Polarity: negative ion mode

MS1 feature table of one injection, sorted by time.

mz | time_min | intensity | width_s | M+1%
162.889 | 0.05 | 9.2e0 | 6 | -
180.896 | 0.05 | 7.1e0 | 7 | -
100.932 | 0.06 | 6.1e0 | 6 | -
352.845 | 0.08 | 6.1e0 | 4 | -
173.873 | 0.09 | 1.1e1 | 4 | -
206.970 | 0.11 | 2.7e1 | 7 | -
103.917 | 0.11 | 1.0e1 | 7 | -
180.966 | 0.12 | 6.1e0 | 3 | -
102.949 | 0.14 | 2.7e1 | 39 | -
115.927 | 0.14 | 6.8e0 | 4 | -
164.899 | 0.14 | 5.1e0 | 4 | -
190.863 | 0.14 | 4.1e0 | 6 | -
187.848 | 0.14 | 2.0e0 | 3 | -
158.890 | 0.14 | 3.0e0 | 2 | -
138.962 | 0.14 | 2.0e0 | 5 | -
162.982 | 0.15 | 1.6e1 | 7 | -
218.867 | 0.15 | 7.2e0 | 3 | -
206.911 | 0.15 | 2.0e0 | 5 | -
101.929 | 0.17 | 3.0e0 | 5 | -
611.136 | 0.18 | 3.0e0 | 3 | -
173.873 | 0.19 | 1.6e1 | 5 | -
134.872 | 0.21 | 4.1e0 | 3 | -
146.940 | 0.22 | 1.4e1 | 6 | -
138.009 | 0.22 | 5.1e0 | 7 | -
128.921 | 0.22 | 3.0e0 | 6 | -
178.977 | 0.23 | 2.1e1 | 4 | -
453.771 | 0.23 | 3.0e0 | 8 | -
475.762 | 0.24 | 2.0e0 | 4 | -
116.930 | 0.26 | 1.3e1 | 4 | -
129.878 | 0.28 | 2.0e0 | 3 | -
190.929 | 0.30 | 1.6e1 | 3 | -
492.726 | 0.30 | 2.0e0 | 4 | -
183.011 | 0.30 | 2.1e1 | 17 | -
150.913 | 0.30 | 4.1e0 | 5 | -
165.909 | 0.31 | 4.1e0 | 2 | -
118.996 | 0.32 | 9.1e0 | 5 | -
145.938 | 0.32 | 8.1e0 | 3 | -
158.892 | 0.33 | 4.1e0 | 4 | -
173.870 | 0.34 | 1.3e1 | 4 | -
160.897 | 0.34 | 5.1e0 | 5 | -
134.990 | 0.36 | 1.5e1 | 9 | -
178.982 | 0.36 | 1.4e1 | 4 | -
161.892 | 0.36 | 4.1e0 | 4 | -
105.937 | 0.37 | 3.0e0 | 5 | -
181.893 | 0.39 | 4.1e0 | 5 | -
612.672 | 0.39 | 3.0e0 | 5 | -
128.939 | 0.40 | 2.0e0 | 5 | -
103.919 | 0.41 | 1.1e1 | 7 | -
160.893 | 0.41 | 7.7e0 | 3 | -
136.906 | 0.41 | 3.0e0 | 6 | -
395.835 | 0.41 | 2.0e0 | 4 | -
146.938 | 0.41 | 2.6e1 | 6 | -
102.946 | 0.41 | 2.5e1 | 6 | -
206.970 | 0.42 | 2.4e1 | 7 | -
263.875 | 0.44 | 5.1e0 | 6 | -
101.939 | 0.44 | 3.0e0 | 5 | -
162.981 | 0.45 | 1.7e1 | 15 | -
173.874 | 0.45 | 1.2e1 | 4 | -
262.861 | 0.45 | 1.0e1 | 8 | -
147.884 | 0.45 | 5.1e0 | 5 | -
132.871 | 0.46 | 6.1e0 | 5 | -
210.947 | 0.46 | 5.1e0 | 3 | -
391.780 | 0.46 | 3.0e0 | 4 | -
219.870 | 0.46 | 2.0e0 | 5 | -
157.931 | 0.46 | 2.0e0 | 3 | -
158.887 | 0.47 | 7.1e0 | 3 | -
100.959 | 0.47 | 5.1e0 | 3 | -
620.007 | 0.47 | 4.1e0 | 4 | -
178.978 | 0.50 | 1.3e1 | 11 | -
146.889 | 0.50 | 5.1e0 | 5 | -
469.782 | 0.50 | 4.1e0 | 5 | -
156.887 | 0.52 | 5.1e0 | 5 | -
118.994 | 0.52 | 1.2e1 | 7 | -
658.647 | 0.53 | 2.0e0 | 5 | -
156.891 | 0.55 | 6.0e0 | 4 | -
128.928 | 0.56 | 6.1e0 | 5 | -
206.970 | 0.57 | 1.9e1 | 5 | -
183.012 | 0.57 | 1.5e1 | 5 | -
174.959 | 0.57 | 6.1e0 | 3 | -
100.933 | 0.57 | 5.8e0 | 6 | -
152.903 | 0.57 | 5.1e0 | 6 | -
207.908 | 0.57 | 2.0e0 | 5 | -
136.911 | 0.58 | 4.1e0 | 7 | -
194.911 | 0.59 | 4.1e0 | 4 | -
377.778 | 0.59 | 2.0e0 | 4 | -
116.929 | 0.60 | 1.5e1 | 7 | -
173.867 | 0.60 | 1.5e1 | 6 | -
180.896 | 0.63 | 5.1e0 | 4 | -
184.867 | 0.65 | 2.0e0 | 4 | -
206.975 | 0.66 | 3.0e1 | 6 | -
112.983 | 0.66 | 3.0e0 | 4 | -
665.810 | 0.70 | 1.3e1 | 3 | -
276.953 | 0.71 | 4.1e1 | 4 | -
901.777 | 0.71 | 1.6e1 | 4 | -
228.967 | 0.72 | 4.1e1 | 4 | -
878.797 | 0.72 | 3.3e1 | 3 | -
1089.785 | 0.72 | 2.8e1 | 2 | -
843.848 | 0.72 | 2.8e1 | 3 | -
558.863 | 0.72 | 2.7e1 | 2 | -
1202.754 | 0.72 | 2.3e1 | 3 | -
915.733 | 0.72 | 1.0e1 | 3 | -
973.814 | 0.73 | 2.8e1 | 3 | -
102.989 | 0.74 | 2.8e1 | 3 | -
864.821 | 0.74 | 2.0e1 | 4 | -
105.021 | 0.88 | 1.2e1 | 3 | -
131.080 | 0.88 | 9.4e0 | 2 | -
517.134 | 0.89 | 3.4e1 | 3 | -
738.918 | 0.90 | 4.1e1 | 4 | -
700.968 | 0.91 | 4.2e1 | 4 | -
211.899 | 0.91 | 2.3e1 | 4 | -
362.711 | 0.92 | 4.1e1 | 9 | -
129.017 | 0.95 | 4.3e1 | 4 | -
206.055 | 0.95 | 4.2e1 | 2 | -
549.051 | 0.95 | 3.3e1 | 2 | -
624.138 | 0.95 | 3.3e1 | 2 | -
492.995 | 0.95 | 2.8e1 | 4 | -
638.017 | 0.96 | 3.8e1 | 3 | -
165.905 | 0.96 | 3.5e1 | 7 | -
360.711 | 0.97 | 4.3e1 | 6 | -
165.909 | 0.98 | 2.2e1 | 4 | -
333.061 | 0.98 | 2.2e1 | 4 | -
567.041 | 0.99 | 3.3e1 | 10 | -
122.895 | 0.99 | 1.3e1 | 4 | -
440.073 | 1.00 | 2.1e1 | 4 | -
614.945 | 1.00 | 1.9e1 | 7 | -
368.817 | 1.01 | 3.7e1 | 5 | -
226.800 | 1.01 | 2.3e1 | 5 | -
299.022 | 1.01 | 1.2e1 | 4 | -
116.930 | 1.01 | 1.2e1 | 9 | -
738.930 | 1.01 | 3.8e1 | 4 | -
195.815 | 1.01 | 2.2e1 | 7 | -
234.881 | 1.01 | 1.9e1 | 5 | -
197.806 | 1.02 | 3.2e1 | 4 | -
549.046 | 1.02 | 3.0e1 | 5 | -
173.009 | 1.02 | 2.9e1 | 4 | -
248.851 | 1.02 | 2.0e1 | 4 | -
188.053 | 1.02 | 1.9e1 | 4 | -
560.987 | 1.02 | 1.1e1 | 6 | -
567.053 | 1.03 | 3.0e1 | 7 | -
162.839 | 1.03 | 1.8e1 | 3 | -
544.691 | 1.03 | 7.5e0 | 3 | -
145.015 | 1.04 | 3.2e1 | 5 | -
189.000 | 1.05 | 1.8e1 | 5 | -
178.841 | 1.05 | 1.3e1 | 5 | -
119.031 | 1.05 | 1.0e1 | 3 | -
388.036 | 1.06 | 3.8e1 | 4 | -
424.009 | 1.06 | 1.5e1 | 4 | -
504.742 | 1.06 | 1.2e1 | 3 | -
167.887 | 1.07 | 8.1e0 | 4 | -
134.865 | 1.08 | 1.3e1 | 8 | -
383.766 | 1.09 | 1.5e1 | 5 | -
261.073 | 1.12 | 1.7e1 | 5 | -
132.870 | 1.12 | 8.8e0 | 9 | -
112.986 | 1.12 | 2.7e1 | 9 | -
129.019 | 1.12 | 2.2e1 | 9 | -
314.987 | 1.12 | 8.1e0 | 4 | -
295.895 | 1.14 | 9.1e0 | 4 | -
362.864 | 1.15 | 1.5e1 | 5 | -
601.124 | 1.16 | 4.0e1 | 6 | -
643.157 | 1.16 | 1.5e1 | 7 | -
479.953 | 1.17 | 2.0e1 | 4 | -
529.995 | 1.18 | 2.8e1 | 5 | -
143.043 | 1.18 | 1.8e1 | 4 | -
862.178 | 1.18 | 1.5e1 | 5 | -
458.968 | 1.18 | 2.8e1 | 6 | -
307.076 | 1.18 | 2.8e1 | 4 | -
247.845 | 1.18 | 2.3e1 | 8 | -
145.057 | 1.18 | 6.1e0 | 4 | -
340.934 | 1.18 | 6.1e0 | 4 | -
264.874 | 1.19 | 1.0e1 | 5 | -
308.071 | 1.20 | 1.7e1 | 5 | -
611.139 | 1.20 | 1.4e1 | 3 | -
323.021 | 1.21 | 3.2e1 | 6 | -
704.066 | 1.21 | 3.0e1 | 5 | -
818.964 | 1.21 | 9.7e0 | 4 | -
142.999 | 1.22 | 3.6e1 | 3 | -
128.034 | 1.22 | 2.1e1 | 6 | -
549.045 | 1.22 | 8.6e0 | 4 | -
270.835 | 1.22 | 7.1e0 | 4 | -
362.026 | 1.23 | 3.5e1 | 3 | -
116.011 | 1.23 | 1.7e1 | 5 | -
357.368 | 1.23 | 9.0e0 | 5 | -
618.985 | 1.23 | 8.1e0 | 5 | -
1130.947 | 1.23 | 5.1e0 | 4 | -
665.100 | 1.23 | 2.3e1 | 5 | -
116.929 | 1.23 | 1.1e1 | 9 | -
160.007 | 1.23 | 1.0e1 | 3 | -
479.942 | 1.24 | 1.5e1 | 5 | -
457.961 | 1.25 | 3.4e1 | 9 | -
143.045 | 1.25 | 2.1e1 | 3 | -
531.906 | 1.25 | 1.7e1 | 10 | -
458.963 | 1.26 | 3.3e1 | 8 | -
286.809 | 1.26 | 1.7e1 | 5 | -
363.011 | 1.26 | 6.1e0 | 4 | -
1152.018 | 1.27 | 3.5e1 | 5 | -
540.901 | 1.27 | 1.7e1 | 5 | -
632.889 | 1.27 | 5.1e0 | 5 | -
428.949 | 1.28 | 3.4e1 | 3 | -
892.922 | 1.28 | 1.6e1 | 4 | -
857.959 | 1.28 | 7.1e0 | 4 | -
